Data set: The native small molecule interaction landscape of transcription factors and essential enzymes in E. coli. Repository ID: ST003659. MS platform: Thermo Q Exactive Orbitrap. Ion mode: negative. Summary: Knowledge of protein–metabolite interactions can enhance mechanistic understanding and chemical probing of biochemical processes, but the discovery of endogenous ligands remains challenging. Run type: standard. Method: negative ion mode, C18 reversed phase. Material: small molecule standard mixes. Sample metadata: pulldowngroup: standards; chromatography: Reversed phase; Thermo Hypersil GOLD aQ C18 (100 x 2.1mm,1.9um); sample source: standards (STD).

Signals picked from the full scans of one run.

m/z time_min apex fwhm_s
232.982 8.72 8.8e4 99
704.574 8.72 7.6e4 34
508.821 8.72 7.3e4 10
454.879 8.72 7.2e4 8
335.997 8.72 6.9e4 9
598.815 8.73 1.2e5 75
902.587 8.73 1.1e5 136
445.244 8.73 8.2e4 156
703.541 8.73 8.2e4 33
192.948 8.73 7.1e4 8
421.298 8.73 6.7e4 7
775.557 8.76 1.2e5 130
460.870 8.76 8.5e4 9
675.665 8.78 8.6e4 11
328.965 8.78 8.1e4 15
380.896 8.78 7.1e4 11
489.270 8.80 1.2e5 162
506.858 8.80 6.6e4 5
250.919 8.80 6.2e4 7
688.826 8.81 7.1e4 11
449.239 8.84 1.0e5 156
851.578 8.86 1.1e5 23
560.830 8.86 9.2e4 73
419.192 8.86 9.0e4 32
306.085 8.86 7.9e4 75
651.797 8.86 7.0e4 20
508.821 8.86 6.2e4 7
394.912 8.88 6.9e4 10
696.651 8.89 1.0e5 18
482.873 8.89 8.3e4 19
668.789 8.89 8.0e4 15
335.997 8.89 7.4e4 5
528.878 8.89 6.9e4 8
234.981 8.91 1.2e5 148
421.910 8.91 1.1e5 112
505.265 8.91 1.1e5 127
720.572 8.91 1.1e5 122
257.139 8.91 8.9e4 148
600.814 8.91 7.6e4 9
243.035 8.91 7.3e4 7
389.181 8.94 7.7e4 24
712.644 8.94 7.6e4 10
465.430 8.96 7.5e4 13
300.967 8.99 7.3e4 6
410.889 9.00 1.2e5 98
710.665 9.00 9.9e4 17
704.574 9.02 1.1e5 18
290.951 9.02 1.0e5 116
488.896 9.02 9.0e4 47
346.002 9.02 8.7e4 14
745.566 9.04 9.9e4 7
701.591 9.04 8.7e4 14
552.826 9.05 9.3e4 31
560.869 9.05 8.4e4 11
328.965 9.05 7.8e4 12
347.171 9.07 9.3e4 153
507.477 9.08 6.7e4 7
316.911 9.10 9.6e4 86
834.761 9.10 8.0e4 18
298.957 9.10 6.6e4 8
668.619 9.12 1.1e5 9
718.715 9.12 8.3e4 12
326.901 9.12 8.0e4 9
925.628 9.12 7.5e4 11
652.793 9.15 1.1e5 17
732.817 9.15 1.1e5 13
740.675 9.15 9.7e4 19
530.841 9.15 8.2e4 19
736.817 9.15 8.0e4 13
720.785 9.15 7.7e4 7
461.239 9.16 9.1e4 35
508.821 9.16 7.5e4 9
216.987 9.16 6.9e4 8
473.903 9.18 9.2e4 7
331.176 9.18 8.0e4 19
464.275 9.18 6.8e4 8
298.156 9.20 1.0e5 183
445.244 9.20 8.6e4 14
690.824 9.21 1.0e5 36
701.591 9.23 1.1e5 23
442.944 9.23 8.0e4 8
292.913 9.23 8.0e4 23
560.869 9.24 9.8e4 9
780.806 9.24 8.6e4 6
433.244 9.26 7.6e4 11
880.624 9.26 7.6e4 12
507.280 9.26 7.2e4 10
540.272 9.27 1.1e5 176
895.581 9.29 9.6e4 45
435.925 9.29 9.4e4 12
243.123 9.29 9.3e4 157
223.028 9.29 7.7e4 13
175.016 9.29 7.2e4 5
498.851 9.29 7.1e4 14
837.619 9.31 6.6e4 8
704.573 9.32 9.8e4 14
347.170 9.32 9.7e4 10
589.828 9.32 8.9e4 34
880.754 9.32 8.4e4 20
736.819 9.32 8.4e4 7
397.107 9.32 8.0e4 13
505.264 9.32 7.8e4 24
724.681 9.34 1.0e5 16
637.588 9.34 8.9e4 8
467.304 9.34 8.1e4 16
720.785 9.34 7.8e4 9
434.937 9.34 7.1e4 7
851.578 9.35 1.1e5 29
560.830 9.35 1.1e5 27
213.185 9.35 8.2e4 15
493.498 9.37 1.1e5 18
521.260 9.37 8.6e4 14
424.885 9.37 7.1e4 9
622.835 9.38 8.0e4 8
597.839 9.40 1.2e5 16
526.909 9.40 1.0e5 21
278.923 9.40 8.0e4 17
903.567 9.40 7.0e4 12
770.564 9.43 9.4e4 24
490.933 9.43 8.2e4 11
706.490 9.45 9.6e4 9
271.118 9.45 7.7e4 20
606.805 9.46 8.7e4 10
470.872 9.46 7.9e4 5
392.934 9.48 1.0e5 27
231.016 9.48 9.6e4 13
216.003 9.48 9.2e4 97
371.208 9.48 7.1e4 9
635.818 9.49 9.9e4 15
757.547 9.49 8.5e4 24
216.987 9.49 8.4e4 15
690.582 9.49 8.0e4 15
600.812 9.49 8.0e4 11
389.181 9.49 7.8e4 30
882.754 9.51 8.3e4 10
465.430 9.51 8.2e4 10
283.060 9.51 7.4e4 8
405.213 9.53 1.1e5 192
720.838 9.53 8.1e4 8
306.085 9.53 8.0e4 21
330.926 9.53 7.8e4 7
563.552 9.54 1.2e5 6
502.912 9.54 9.7e4 15
460.870 9.56 1.1e5 28
362.940 9.56 1.1e5 85
576.808 9.56 9.3e4 16
406.941 9.56 8.4e4 11
560.869 9.56 8.2e4 25
207.011 9.57 1.1e5 228
736.817 9.57 9.4e4 14
503.862 9.57 9.0e4 5
730.608 9.59 1.0e5 29
493.498 9.59 9.9e4 9
292.949 9.59 9.8e4 56
665.830 9.59 8.1e4 12
567.880 9.60 9.6e4 7
565.883 9.60 8.7e4 8
328.965 9.62 9.5e4 27
554.288 9.62 8.7e4 13
453.270 9.62 8.5e4 7
490.935 9.64 8.5e4 6
449.238 9.65 9.8e4 7
857.572 9.65 9.3e4 25
614.829 9.65 7.4e4 13
589.828 9.68 1.1e5 22
521.855 9.68 9.6e4 10
552.901 9.68 9.1e4 32
720.785 9.68 8.6e4 15
507.513 9.68 8.5e4 9
232.982 9.70 9.0e4 23
444.943 9.70 8.8e4 21
271.118 9.70 8.0e4 8
712.817 9.71 9.9e4 7
560.831 9.71 7.3e4 11
208.960 9.73 9.2e4 8
498.850 9.75 9.0e4 7
603.861 9.76 9.4e4 5
175.016 9.76 8.0e4 16
465.233 9.76 7.5e4 9
622.836 9.76 6.9e4 9
408.906 9.79 8.4e4 12
567.881 9.79 8.1e4 9
617.840 9.79 7.3e4 9
642.825 9.79 7.2e4 8
716.838 9.81 9.2e4 8
606.805 9.82 9.8e4 15
164.968 9.82 8.4e4 22
572.901 9.84 1.1e5 10
696.650 9.84 1.0e5 13
350.972 9.84 7.5e4 7
649.851 9.85 8.7e4 16
460.920 9.85 8.0e4 15
704.574 9.85 7.8e4 17
682.806 9.85 7.5e4 7
460.870 9.87 9.8e4 8
848.795 9.92 1.0e5 6
232.982 9.92 8.7e4 8
